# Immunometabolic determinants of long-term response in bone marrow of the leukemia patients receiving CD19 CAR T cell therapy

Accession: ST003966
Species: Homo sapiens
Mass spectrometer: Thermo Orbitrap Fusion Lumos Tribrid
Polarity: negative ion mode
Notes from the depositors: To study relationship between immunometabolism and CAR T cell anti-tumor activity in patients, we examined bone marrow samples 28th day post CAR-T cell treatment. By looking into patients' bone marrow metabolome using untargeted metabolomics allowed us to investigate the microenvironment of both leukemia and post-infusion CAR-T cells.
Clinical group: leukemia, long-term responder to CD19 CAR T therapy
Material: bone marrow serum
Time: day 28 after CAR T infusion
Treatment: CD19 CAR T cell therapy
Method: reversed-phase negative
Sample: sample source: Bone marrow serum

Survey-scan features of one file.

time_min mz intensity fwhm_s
11.31 266.987 6.7e5 75
11.31 290.988 6.5e5 141
11.31 188.998 5.9e5 31
11.31 293.003 5.6e5 50
11.31 319.019 4.7e5 47
11.31 204.989 4.4e5 21
11.31 463.343 3.5e5 3
11.32 419.033 1.3e6 63
11.32 355.000 1.2e6 111
11.32 214.994 7.3e5 33
11.32 295.001 6.9e5 48
11.32 127.001 5.7e5 22
11.32 130.993 5.6e5 24
11.32 194.988 5.3e5 17
11.32 229.009 5.3e5 48
11.32 206.988 5.1e5 18
11.32 159.007 4.8e5 37
11.32 192.989 4.7e5 12
11.32 164.997 4.5e5 14
11.32 211.000 4.4e5 25
11.32 525.056 4.4e5 10
11.32 128.997 4.0e5 12
11.32 185.003 3.5e5 5
11.33 334.995 1.1e6 139
11.33 533.043 8.6e5 65
11.33 178.297 8.5e5 11
11.33 252.991 7.1e5 60
11.33 315.008 6.9e5 33
11.33 461.043 6.3e5 57
11.33 254.987 6.3e5 122
11.33 433.049 6.1e5 50
11.33 257.004 5.5e5 58
11.33 157.051 5.2e5 9
11.33 224.998 3.7e5 13
11.34 571.041 5.3e5 27
11.34 255.026 5.1e5 54
11.34 197.003 4.8e5 61
11.35 467.014 1.2e6 41
11.35 439.343 1.1e6 4
11.35 403.359 9.2e5 6
